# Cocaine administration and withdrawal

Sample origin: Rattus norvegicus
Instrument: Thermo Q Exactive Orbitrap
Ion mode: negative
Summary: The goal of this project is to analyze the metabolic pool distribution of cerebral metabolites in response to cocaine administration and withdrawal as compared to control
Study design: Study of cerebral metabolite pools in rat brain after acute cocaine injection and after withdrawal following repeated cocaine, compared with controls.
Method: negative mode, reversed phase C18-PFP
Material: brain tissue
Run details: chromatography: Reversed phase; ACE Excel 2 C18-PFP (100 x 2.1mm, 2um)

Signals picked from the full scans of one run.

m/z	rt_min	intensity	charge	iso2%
859.5	4.83	6.9e3	-	-
427.3	4.83	5.7e3	-	-
345.5	4.84	2.7e4	1	-
344.5	4.84	2.1e4	-	-
172.1	4.84	7.6e3	-	-
782.5	4.84	7.0e3	-	-
343.5	4.85	1.7e4	-	-
342.5	4.85	1.1e4	-	-
367.4	4.85	7.4e3	-	-
341.4	4.85	7.2e3	-	-
340.3	4.85	6.7e3	-	-
850.6	4.85	5.8e3	-	-
857.1	4.86	1.9e4	-	-
861.3	4.86	1.1e4	1	-
876.8	4.86	8.5e3	-	-
327.3	4.86	5.9e3	-	-
213.1	4.87	3.4e4	1	-
999.8	4.87	3.0e4	-	-
337.3	4.87	2.2e4	-	-
693.6	4.87	1.9e4	1	-
243.2	4.87	1.2e4	-	-
441.3	4.87	1.0e4	-	-
453.3	4.87	6.5e3	-	-
524.0	4.87	6.2e3	-	-
322.3	4.87	5.9e3	-	-
239.2	4.87	8.1e3	-	-
392.5	4.87	6.8e3	-	-
524.8	4.87	6.5e3	-	-
287.3	4.88	3.0e4	1	-
431.3	4.88	8.0e3	-	-
455.4	4.89	3.4e4	1	-
395.3	4.89	1.2e4	1	-
481.2	4.89	1.1e4	1	-
383.3	4.89	7.6e3	-	-
181.0	4.89	5.8e3	-	-
394.3	4.89	2.4e4	-	-
228.9	4.89	2.1e4	-	-
223.1	4.89	1.1e4	-	-
357.1	4.89	1.1e4	-	-
329.2	4.89	1.1e4	-	-
302.4	4.89	7.0e3	-	-
228.3	4.89	6.5e3	-	-
697.5	4.89	6.4e3	-	-
380.2	4.90	2.5e4	-	-
298.2	4.90	1.6e4	-	-
378.3	4.90	6.7e3	-	-
807.3	4.90	6.2e3	-	-
751.8	4.90	5.6e3	-	-
260.1	4.91	1.7e4	-	-
187.3	4.91	1.5e4	-	-
257.2	4.91	1.5e4	-	-
235.2	4.91	1.4e4	-	-
195.2	4.91	1.0e4	-	-
307.2	4.91	9.1e3	1	-
303.1	4.91	8.3e3	-	-
563.3	4.91	7.9e3	1	-
496.5	4.91	7.6e3	-	-
527.2	4.91	6.9e3	-	-
186.2	4.91	6.0e3	-	-
281.2	4.91	1.6e4	1	-
311.3	4.92	2.1e4	-	-
535.6	4.92	1.5e4	-	-
183.2	4.92	1.3e4	-	-
433.3	4.92	9.3e3	-	-
848.2	4.93	9.7e3	-	-
390.2	4.93	9.1e3	-	-
299.2	4.93	8.5e3	-	-
565.4	4.93	5.8e3	1	-
376.3	4.94	3.0e4	1	-
483.3	4.94	6.3e3	-	-
391.2	4.94	6.2e3	-	-
799.3	4.94	5.8e3	-	-
250.2	4.94	1.6e4	-	-
919.2	4.94	7.3e3	-	-
975.6	4.94	6.0e3	-	-
253.2	4.95	2.0e4	-	-
265.2	4.95	1.9e4	-	-
491.1	4.95	1.1e4	-	-
254.4	4.95	8.9e3	-	-
488.2	4.95	8.0e3	-	-
487.2	4.95	7.7e3	-	-
319.3	4.96	1.7e4	1	25
764.9	4.96	5.9e3	-	-
339.3	4.97	2.5e4	1	-
207.1	4.97	1.1e4	-	-
765.6	4.97	8.8e3	-	-
457.4	4.97	8.1e3	1	-
449.3	4.97	2.7e4	1	30
399.2	4.97	1.8e4	-	-
382.2	4.97	1.1e4	-	-
356.9	4.97	1.0e4	-	-
93.0	4.97	9.5e3	-	-
203.0	4.97	7.4e3	-	-
400.4	4.98	2.3e4	-	-
380.1	4.98	1.4e4	1	-
475.4	4.98	1.3e4	1	-
344.3	4.98	1.1e4	-	-
277.2	4.98	1.1e4	-	-
872.8	4.98	1.0e4	-	-
537.3	4.98	7.9e3	-	-
583.4	4.98	7.7e3	1	-
860.1	4.98	7.1e3	-	-
519.3	4.99	2.1e4	1	-
195.1	4.99	2.0e4	-	-
325.3	4.99	1.7e4	-	-
536.4	4.99	1.2e4	-	-
413.1	4.99	9.4e3	-	-
625.2	4.99	8.2e3	1	-
389.3	4.99	6.9e3	-	-
601.5	4.99	6.8e3	-	-
957.1	4.99	6.7e3	1	-
326.3	4.99	6.6e3	-	-
521.3	4.99	6.3e3	-	-
703.8	4.99	5.9e3	1	-
248.3	5.00	2.2e4	1	-
343.4	5.00	2.2e4	-	-
464.5	5.00	1.9e4	-	-
432.3	5.00	8.9e3	-	-
486.3	5.00	7.5e3	-	-
503.5	5.00	6.5e3	-	-
878.4	5.00	6.4e3	-	-
618.6	5.00	5.7e3	-	-
490.3	5.00	1.2e4	-	-
953.4	5.00	7.3e3	-	-
836.8	5.00	6.4e3	-	-
368.2	5.00	6.2e3	-	-
806.6	5.00	6.0e3	-	-
292.1	5.01	3.0e4	-	-
539.1	5.01	2.2e4	1	-
429.3	5.01	2.1e4	-	-
596.7	5.01	2.0e4	-	-
859.5	5.01	2.0e4	1	-
513.1	5.01	1.4e4	-	-
505.3	5.01	1.2e4	1	-
575.0	5.01	1.1e4	-	-
355.2	5.01	1.1e4	-	-
472.6	5.01	1.1e4	-	-
465.4	5.01	1.0e4	-	-
965.6	5.01	9.9e3	-	-
552.6	5.01	9.3e3	-	-
467.3	5.01	9.3e3	1	-
700.2	5.01	8.2e3	-	-
897.2	5.01	7.9e3	-	-
558.0	5.01	7.5e3	-	-
598.1	5.01	6.6e3	-	-
571.3	5.01	6.4e3	-	-
446.3	5.01	6.4e3	-	-
530.3	5.01	5.6e3	-	-
239.2	5.02	3.2e4	-	-
453.2	5.02	2.3e4	1	-
266.5	5.02	1.2e4	-	-
217.2	5.02	1.2e4	-	-
922.2	5.02	1.1e4	-	-
619.0	5.02	1.0e4	-	-
557.0	5.02	8.2e3	-	-
452.5	5.02	7.9e3	-	-
882.3	5.02	6.1e3	-	-
904.5	5.02	5.7e3	-	-
299.0	5.03	3.7e4	1	-
215.2	5.03	2.6e4	-	-
313.3	5.03	1.8e4	-	-
211.1	5.03	1.7e4	-	-
530.9	5.03	1.1e4	-	-
309.2	5.03	9.3e3	-	-
553.4	5.03	8.2e3	-	-
983.2	5.03	7.7e3	-	-
629.3	5.03	7.5e3	-	-
559.3	5.03	7.4e3	-	-
939.5	5.03	7.0e3	-	-
532.3	5.03	6.2e3	-	-
285.0	5.03	3.3e4	-	-
235.2	5.03	3.0e4	1	-
341.3	5.03	2.0e4	-	-
449.3	5.03	2.0e4	-	-
194.9	5.03	1.6e4	-	-
250.7	5.03	1.5e4	-	-
342.3	5.03	1.0e4	-	-
512.5	5.03	7.9e3	-	-
531.4	5.04	8.0e3	-	-
378.2	5.04	7.8e3	-	-
630.7	5.04	6.8e3	-	-
847.7	5.04	6.5e3	-	-
460.2	5.04	6.3e3	-	-
511.3	5.04	6.2e3	-	-
930.7	5.04	5.6e3	-	-
607.4	5.05	1.9e4	1	-
392.9	5.05	1.8e4	1	-
637.4	5.05	8.9e3	1	-
537.0	5.05	6.4e3	-	-
902.7	5.05	6.1e3	1	-
274.0	5.06	1.2e4	-	-
358.0	5.06	1.2e4	-	-
441.4	5.06	9.5e3	-	-
373.1	5.06	9.2e3	-	-
561.0	5.06	9.0e3	-	-
605.3	5.06	8.6e3	-	-
415.2	5.06	8.6e3	-	-
924.6	5.06	8.0e3	-	-
994.7	5.06	7.8e3	-	-
547.5	5.06	6.7e3	-	-
